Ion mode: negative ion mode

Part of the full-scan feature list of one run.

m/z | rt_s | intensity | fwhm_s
121.027 | 295 | 1.5e1 | 6
763.039 | 295 | 1.5e1 | 3
224.744 | 295 | 1.3e1 | 3
203.074 | 295 | 4.4e1 | 6
699.111 | 295 | 4.1e1 | 7
1465.132 | 295 | 3.8e1 | 3
1408.204 | 295 | 3.7e1 | 3
549.112 | 295 | 2.8e1 | 5
183.020 | 295 | 1.7e1 | 8
739.067 | 296 | 3.4e1 | 7
183.017 | 296 | 1.6e1 | 8
768.041 | 296 | 4.9e1 | 8
428.970 | 296 | 2.1e1 | 6
823.291 | 297 | 3.3e1 | 4
766.031 | 297 | 2.4e1 | 7
753.212 | 297 | 3.2e1 | 4
833.006 | 297 | 2.0e1 | 5
1285.358 | 298 | 2.6e1 | 3
393.999 | 298 | 2.3e1 | 5
1410.248 | 298 | 1.0e1 | 3
1075.138 | 298 | 4.3e1 | 4
533.164 | 298 | 4.3e1 | 4
738.060 | 298 | 4.1e1 | 4
422.991 | 298 | 4.1e1 | 9
1128.065 | 298 | 3.8e1 | 5
372.124 | 298 | 1.1e1 | 4
147.047 | 299 | 4.1e1 | 5
785.984 | 299 | 3.9e1 | 3
1096.132 | 299 | 2.9e1 | 5
135.018 | 299 | 2.8e1 | 8
1286.327 | 299 | 1.7e1 | 4
187.941 | 299 | 4.8e1 | 4
1127.081 | 299 | 4.2e1 | 10
116.009 | 299 | 3.6e1 | 5
723.148 | 299 | 3.3e1 | 7
1124.066 | 299 | 3.1e1 | 3
437.980 | 299 | 2.6e1 | 4
831.984 | 299 | 2.5e1 | 10
786.997 | 299 | 2.4e1 | 5
1464.119 | 299 | 2.3e1 | 3
1110.092 | 299 | 2.1e1 | 4
448.105 | 299 | 1.9e1 | 3
1123.046 | 299 | 1.8e1 | 4
755.056 | 299 | 1.5e1 | 4
480.987 | 299 | 1.5e1 | 3
117.932 | 299 | 1.5e1 | 4
395.002 | 300 | 4.9e1 | 3
392.992 | 300 | 4.3e1 | 5
465.936 | 300 | 3.6e1 | 7
787.984 | 300 | 2.1e1 | 4
231.931 | 300 | 3.8e1 | 6
143.954 | 300 | 3.5e1 | 5
348.999 | 300 | 3.3e1 | 5
1179.297 | 301 | 2.8e1 | 4
231.937 | 301 | 2.4e1 | 4
137.010 | 301 | 4.3e1 | 12
387.138 | 301 | 2.1e1 | 3
615.218 | 301 | 1.4e1 | 5
725.125 | 301 | 1.0e1 | 5
379.033 | 301 | 9.1e0 | 4
772.121 | 302 | 1.1e1 | 3
482.991 | 302 | 1.8e1 | 4
351.012 | 302 | 1.7e1 | 3
761.248 | 302 | 8.1e0 | 5
873.047 | 302 | 6.1e0 | 4
146.940 | 303 | 1.2e1 | 7
446.126 | 303 | 1.1e1 | 5
162.984 | 303 | 1.1e1 | 4
618.100 | 304 | 3.9e1 | 5
735.043 | 304 | 2.1e1 | 4
193.049 | 304 | 1.4e1 | 7
951.292 | 304 | 8.0e0 | 4
358.031 | 304 | 1.4e1 | 3
505.137 | 305 | 2.4e1 | 7
390.115 | 305 | 2.3e1 | 5
711.155 | 305 | 2.3e1 | 5
134.015 | 305 | 1.4e1 | 3
535.307 | 305 | 1.3e1 | 5
979.320 | 305 | 8.1e0 | 3
134.022 | 305 | 7.1e0 | 7
119.051 | 306 | 3.7e1 | 4
193.055 | 306 | 1.3e1 | 6
115.922 | 306 | 2.4e1 | 5
680.145 | 306 | 1.8e1 | 3
793.247 | 306 | 7.8e0 | 4
439.986 | 306 | 6.1e0 | 4
208.038 | 307 | 1.6e1 | 3
416.102 | 307 | 2.9e1 | 3
823.293 | 307 | 1.9e1 | 7
103.925 | 307 | 1.1e1 | 5
367.180 | 308 | 2.3e1 | 4
610.107 | 309 | 1.8e1 | 4
415.200 | 309 | 1.5e1 | 4
563.136 | 309 | 1.8e1 | 4
224.063 | 309 | 1.2e1 | 7
799.200 | 310 | 2.7e1 | 3
428.108 | 310 | 1.8e1 | 4
501.167 | 310 | 8.3e0 | 4
450.082 | 310 | 2.3e1 | 3
235.095 | 311 | 4.2e1 | 4
450.093 | 311 | 2.4e1 | 5
102.950 | 311 | 2.0e1 | 13
440.169 | 311 | 1.2e1 | 4
101.026 | 311 | 9.1e0 | 6
352.863 | 311 | 5.1e0 | 4
533.151 | 312 | 2.6e1 | 4
676.070 | 312 | 2.4e1 | 5
401.127 | 312 | 1.7e1 | 9
115.918 | 312 | 1.6e1 | 8
811.278 | 312 | 8.1e0 | 4
760.207 | 312 | 6.4e0 | 5
145.930 | 312 | 9.1e0 | 9
724.190 | 312 | 7.1e0 | 5
249.136 | 313 | 1.6e1 | 3
100.932 | 313 | 1.6e1 | 10
790.225 | 314 | 3.2e1 | 4
701.089 | 314 | 1.3e1 | 3
115.007 | 314 | 1.7e1 | 4
732.236 | 314 | 8.1e0 | 4
823.298 | 315 | 1.9e1 | 6
429.162 | 315 | 1.3e1 | 4
134.992 | 315 | 9.1e0 | 8
224.067 | 315 | 2.2e1 | 4
676.059 | 316 | 2.2e1 | 5
385.150 | 316 | 3.7e1 | 5
535.313 | 316 | 2.0e1 | 3
554.078 | 316 | 1.9e1 | 5
517.153 | 316 | 1.4e1 | 3
537.317 | 316 | 1.1e1 | 4
753.229 | 317 | 3.1e1 | 4
928.242 | 317 | 4.7e0 | 5
563.011 | 317 | 3.5e1 | 3
518.013 | 317 | 1.6e1 | 3
435.044 | 317 | 1.1e1 | 3
577.003 | 318 | 4.3e1 | 5
502.166 | 318 | 3.3e1 | 5
807.301 | 318 | 2.5e1 | 7
623.165 | 318 | 2.3e1 | 4
557.010 | 318 | 1.4e1 | 4
763.310 | 318 | 9.1e0 | 7
753.215 | 318 | 2.2e1 | 5
482.083 | 318 | 2.1e1 | 4
179.106 | 318 | 1.0e1 | 3
760.264 | 318 | 7.1e0 | 4
922.338 | 318 | 5.8e0 | 4
745.308 | 319 | 3.6e1 | 4
428.099 | 319 | 9.1e0 | 4
420.144 | 319 | 3.3e1 | 3
634.065 | 319 | 2.3e1 | 4
222.047 | 319 | 1.1e1 | 6
730.051 | 320 | 3.6e1 | 12
875.253 | 320 | 2.7e1 | 6
781.306 | 320 | 2.2e1 | 3
635.064 | 320 | 2.1e1 | 4
624.182 | 320 | 7.1e0 | 5
415.196 | 320 | 1.8e1 | 4
582.079 | 320 | 1.4e1 | 4
869.317 | 321 | 2.4e1 | 2
235.095 | 321 | 3.6e1 | 5
102.951 | 321 | 2.3e1 | 6
558.221 | 322 | 3.2e1 | 5
761.278 | 322 | 1.8e1 | 8
637.272 | 322 | 3.5e1 | 4
638.234 | 322 | 1.8e1 | 4
704.256 | 323 | 1.5e1 | 5
731.059 | 323 | 2.1e1 | 8
385.152 | 324 | 4.4e1 | 3
502.144 | 325 | 1.4e1 | 3
599.067 | 325 | 1.3e1 | 5
179.106 | 325 | 3.2e1 | 6
1237.273 | 325 | 3.0e1 | 5
431.191 | 325 | 2.7e1 | 6
115.922 | 325 | 2.6e1 | 10
762.030 | 325 | 2.4e1 | 3
792.043 | 325 | 9.1e0 | 6
218.868 | 325 | 8.2e0 | 4
853.013 | 326 | 2.0e1 | 5
629.129 | 326 | 1.6e1 | 2
701.106 | 326 | 8.1e0 | 5
717.095 | 326 | 2.9e1 | 5
590.178 | 326 | 2.5e1 | 2
431.201 | 326 | 2.1e1 | 4
178.847 | 326 | 5.1e0 | 5
535.307 | 327 | 2.7e1 | 6
726.075 | 327 | 2.0e1 | 3
103.918 | 327 | 1.7e1 | 12
735.104 | 327 | 1.5e1 | 4
716.033 | 327 | 9.1e0 | 4
808.015 | 327 | 2.0e1 | 3
712.113 | 327 | 4.1e0 | 5
480.083 | 328 | 8.3e0 | 4
117.930 | 328 | 1.5e1 | 5
449.176 | 328 | 8.1e0 | 3
608.157 | 329 | 6.1e0 | 3
693.118 | 330 | 1.7e1 | 3
146.936 | 330 | 1.6e1 | 6
579.330 | 330 | 9.1e0 | 4
115.003 | 330 | 7.3e0 | 5
578.169 | 330 | 1.4e1 | 4
134.988 | 330 | 1.3e1 | 8
